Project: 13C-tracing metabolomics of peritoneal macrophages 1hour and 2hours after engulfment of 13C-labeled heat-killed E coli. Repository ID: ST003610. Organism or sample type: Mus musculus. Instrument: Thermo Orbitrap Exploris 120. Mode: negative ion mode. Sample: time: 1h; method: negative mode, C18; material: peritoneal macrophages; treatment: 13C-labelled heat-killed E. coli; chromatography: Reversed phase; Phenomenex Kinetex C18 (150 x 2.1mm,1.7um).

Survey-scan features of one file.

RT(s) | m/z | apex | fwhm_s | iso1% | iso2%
171 | 80.167 | 3.6e5 | 3 | - | -
171 | 91.317 | 3.2e5 | 1 | - | -
171 | 146.997 | 2.6e5 | 9 | - | -
171 | 661.376 | 1.8e5 | 6 | - | -
171 | 366.252 | 1.5e5 | 4 | - | -
171 | 147.959 | 1.4e5 | 4 | - | -
171 | 411.288 | 1.4e5 | 18 | - | -
171 | 91.816 | 1.3e5 | 2 | - | -
171 | 417.172 | 1.3e5 | 5 | - | -
171 | 80.279 | 1.2e5 | 5 | - | -
171 | 526.378 | 1.2e5 | 3 | - | -
171 | 673.965 | 1.2e5 | 2 | - | -
171 | 765.527 | 9.7e4 | 2 | - | -
171 | 75.009 | 9.5e4 | 2 | - | -
171 | 484.331 | 8.8e4 | 3 | - | -
171 | 351.231 | 1.8e5 | 12 | - | -
171 | 509.396 | 1.4e5 | 1 | - | -
171 | 523.341 | 1.4e5 | 5 | - | -
171 | 597.368 | 1.2e5 | 2 | - | -
171 | 291.067 | 1.0e5 | 6 | - | -
171 | 539.326 | 9.7e4 | 4 | - | -
171 | 759.578 | 8.1e4 | 2 | - | -
171 | 389.293 | 3.5e5 | 10 | - | -
171 | 344.170 | 1.8e5 | 6 | - | -
171 | 698.972 | 1.7e5 | 1 | - | -
171 | 715.512 | 1.4e5 | 4 | - | -
171 | 144.041 | 8.7e4 | 5 | - | -
171 | 761.563 | 1.9e5 | 3 | 56 | -
171 | 112.999 | 1.6e5 | 9 | - | -
171 | 725.520 | 1.3e5 | 5 | - | -
172 | 180.034 | 1.5e5 | 8 | - | -
172 | 764.575 | 1.3e5 | 2 | - | -
172 | 647.466 | 1.1e5 | 2 | - | -
172 | 575.248 | 1.0e5 | 6 | - | -
172 | 315.254 | 8.4e4 | 2 | - | -
172 | 391.262 | 7.0e5 | 2 | 24 | 45
172 | 83.170 | 5.0e5 | 3 | - | -
172 | 680.973 | 1.4e5 | 4 | - | -
172 | 240.077 | 1.1e5 | 3 | - | -
172 | 186.881 | 9.6e4 | 2 | - | -
172 | 305.216 | 8.2e4 | 3 | - | -
172 | 847.444 | 4.1e5 | 3 | 80 | -
172 | 367.246 | 3.9e5 | 6 | - | -
172 | 91.317 | 2.9e5 | 4 | - | -
172 | 267.233 | 2.4e5 | 3 | - | -
172 | 127.341 | 1.3e5 | 2 | - | -
172 | 816.575 | 1.2e5 | 3 | - | -
172 | 403.325 | 1.2e5 | 5 | - | -
172 | 763.571 | 3.9e5 | 3 | - | -
172 | 169.834 | 1.5e5 | 6 | - | -
172 | 415.307 | 1.4e5 | 1 | - | -
172 | 443.269 | 1.1e5 | 9 | - | -
172 | 808.512 | 1.1e5 | 4 | - | -
172 | 481.115 | 1.0e5 | 4 | - | -
172 | 83.281 | 9.3e4 | 2 | - | -
172 | 686.973 | 8.1e4 | 2 | - | -
172 | 759.559 | 7.7e4 | 2 | - | -
173 | 80.917 | 6.3e5 | 40 | - | -
173 | 873.585 | 1.2e5 | 3 | - | -
173 | 85.949 | 2.2e5 | 3 | - | -
173 | 805.477 | 1.3e5 | 4 | - | -
173 | 91.816 | 1.2e5 | 4 | - | -
173 | 88.004 | 1.2e5 | 14 | - | -
173 | 135.902 | 1.1e5 | 2 | - | -
173 | 797.555 | 1.0e5 | 5 | - | -
173 | 501.248 | 9.2e4 | 2 | - | -
173 | 762.508 | 8.3e4 | 2 | - | -
173 | 365.284 | 3.2e5 | 4 | - | -
173 | 776.544 | 2.4e5 | 4 | - | -
173 | 844.607 | 1.2e5 | 8 | - | -
173 | 217.854 | 1.1e5 | 2 | - | -
173 | 725.495 | 9.1e4 | 2 | - | -
173 | 842.547 | 8.9e4 | 3 | - | -
173 | 173.046 | 8.6e4 | 4 | - | -
174 | 80.975 | 1.8e5 | 5 | - | -
174 | 125.900 | 1.6e5 | 5 | - | -
174 | 698.972 | 1.2e5 | 2 | - | -
174 | 809.517 | 1.1e5 | 2 | - | -
174 | 484.331 | 8.2e4 | 2 | - | -
174 | 840.570 | 1.5e5 | 5 | - | -
174 | 573.322 | 1.2e5 | 5 | - | -
174 | 101.024 | 1.0e5 | 3 | - | -
174 | 395.293 | 3.6e5 | 59 | - | -
174 | 509.387 | 2.8e5 | 5 | - | -
174 | 409.291 | 2.6e5 | 2 | - | -
174 | 783.501 | 1.5e5 | 4 | - | -
174 | 469.284 | 1.4e5 | 4 | - | -
174 | 285.083 | 1.1e5 | 11 | - | -
174 | 613.560 | 1.1e5 | 9 | - | -
174 | 126.905 | 9.7e4 | 4 | - | -
174 | 547.236 | 8.6e4 | 2 | - | -
174 | 670.300 | 8.4e4 | 2 | - | -
174 | 91.567 | 7.9e4 | 3 | - | -
175 | 671.950 | 1.8e5 | 5 | - | -
175 | 723.478 | 1.3e5 | 8 | 114 | -
175 | 539.390 | 1.1e5 | 6 | - | -
175 | 313.165 | 1.1e5 | 2 | - | -
175 | 824.648 | 1.1e5 | 4 | - | -
175 | 527.254 | 1.1e5 | 3 | - | -
175 | 306.201 | 9.9e4 | 3 | - | -
175 | 523.341 | 9.7e4 | 7 | - | -
175 | 519.259 | 7.9e4 | 3 | - | -
175 | 661.376 | 1.3e5 | 7 | - | -
175 | 808.512 | 1.2e5 | 5 | - | -
175 | 91.317 | 2.9e5 | 2 | - | -
175 | 509.342 | 2.1e5 | 2 | - | -
175 | 187.098 | 1.4e5 | 11 | - | -
175 | 661.560 | 4.1e5 | 2 | 41 | -
175 | 127.341 | 1.5e5 | 3 | - | -
175 | 199.007 | 7.9e4 | 3 | - | -
176 | 779.577 | 1.4e5 | 20 | - | -
176 | 349.073 | 1.1e5 | 5 | - | -
176 | 874.590 | 8.5e4 | 3 | - | -
176 | 370.270 | 7.9e4 | 5 | - | -
176 | 298.157 | 1.6e5 | 7 | - | -
176 | 511.334 | 1.3e5 | 4 | - | -
176 | 366.251 | 1.2e5 | 4 | - | -
176 | 242.176 | 1.0e5 | 2 | - | -
176 | 365.239 | 1.4e5 | 6 | - | -
176 | 797.554 | 1.3e5 | 2 | - | -
176 | 83.025 | 9.9e4 | 5 | - | -
177 | 91.816 | 1.1e5 | 4 | - | -
177 | 866.574 | 1.0e5 | 4 | - | -
177 | 816.576 | 9.6e4 | 2 | - | -
177 | 445.248 | 9.2e4 | 3 | - | -
177 | 543.455 | 3.3e5 | 4 | - | -
177 | 575.482 | 2.0e5 | 7 | - | -
177 | 80.280 | 1.8e5 | 21 | - | -
177 | 127.341 | 1.5e5 | 2 | - | -
177 | 507.478 | 1.5e5 | 5 | - | -
177 | 711.980 | 1.1e5 | 7 | - | -
177 | 647.466 | 9.9e4 | 2 | - | -
177 | 518.281 | 9.4e4 | 3 | - | -
177 | 741.526 | 8.6e4 | 2 | - | -
177 | 365.253 | 6.8e5 | 5 | - | -
177 | 369.268 | 6.3e5 | 9 | - | -
177 | 799.550 | 4.0e5 | 3 | 46 | -
177 | 91.317 | 3.1e5 | 5 | - | -
177 | 488.270 | 2.4e5 | 13 | - | -
177 | 248.973 | 1.8e5 | 7 | - | -
177 | 681.551 | 1.7e5 | 2 | - | -
177 | 762.508 | 1.4e5 | 16 | - | -
177 | 712.989 | 1.2e5 | 4 | - | -
177 | 526.378 | 1.1e5 | 5 | - | -
177 | 680.973 | 1.1e5 | 2 | - | -
177 | 575.249 | 1.1e5 | 2 | - | -
177 | 588.536 | 1.1e5 | 3 | - | -
177 | 147.019 | 9.8e4 | 16 | - | -
177 | 95.952 | 9.3e4 | 4 | - | -
177 | 717.527 | 9.2e4 | 4 | - | -
177 | 623.215 | 9.1e4 | 5 | - | -
177 | 547.235 | 8.7e4 | 5 | - | -
178 | 499.250 | 1.7e5 | 7 | - | -
178 | 660.381 | 1.3e5 | 10 | - | -
178 | 169.834 | 1.3e5 | 6 | - | -
178 | 828.568 | 1.3e5 | 6 | - | -
178 | 715.512 | 1.2e5 | 15 | - | -
178 | 268.059 | 1.1e5 | 8 | - | -
178 | 723.981 | 8.7e4 | 2 | - | -
178 | 684.957 | 1.4e5 | 5 | 97 | -
178 | 338.237 | 1.4e5 | 4 | - | -
178 | 695.466 | 1.4e5 | 6 | - | -
178 | 121.016 | 1.3e5 | 12 | - | -
178 | 327.180 | 9.2e4 | 5 | - | -
178 | 814.560 | 8.5e4 | 4 | - | -
178 | 65.482 | 7.9e4 | 6 | - | -
178 | 574.478 | 4.2e5 | 8 | - | -
178 | 736.483 | 1.4e5 | 4 | - | -
178 | 178.067 | 1.1e5 | 2 | - | -
178 | 365.250 | 6.7e5 | 16 | - | -
178 | 114.936 | 1.5e5 | 2 | - | -
178 | 544.459 | 1.4e5 | 6 | - | -
178 | 366.222 | 1.3e5 | 8 | - | -
178 | 519.259 | 9.5e4 | 4 | - | -
178 | 240.077 | 8.3e4 | 3 | - | -
178 | 559.308 | 7.9e4 | 3 | - | -
179 | 127.341 | 1.4e5 | 2 | - | -
179 | 126.905 | 1.2e5 | 11 | - | -
179 | 596.526 | 1.1e5 | 4 | - | -
179 | 91.816 | 1.0e5 | 6 | - | -
179 | 305.216 | 7.8e4 | 4 | - | -
179 | 149.995 | 1.3e5 | 24 | - | -
179 | 798.558 | 9.1e4 | 7 | - | -
179 | 112.015 | 8.8e4 | 3 | - | -
179 | 398.258 | 8.7e4 | 2 | - | -
179 | 166.994 | 8.4e4 | 2 | - | -
179 | 407.061 | 7.7e4 | 2 | - | -
179 | 802.570 | 4.5e5 | 3 | 33 | -
179 | 160.937 | 1.7e5 | 6 | - | -
179 | 699.516 | 1.1e5 | 1 | - | -
179 | 185.075 | 9.7e4 | 2 | - | -
179 | 705.576 | 8.6e4 | 2 | - | -
180 | 889.581 | 3.8e5 | 6 | 63 | -
180 | 458.261 | 1.3e5 | 5 | - | -
180 | 423.145 | 9.9e4 | 8 | - | -
180 | 448.187 | 8.5e4 | 5 | - | -
180 | 573.485 | 5.5e5 | 9 | - | -
180 | 389.292 | 2.6e5 | 7 | - | -
180 | 545.452 | 1.4e5 | 4 | - | -
180 | 395.239 | 1.1e5 | 4 | - | -
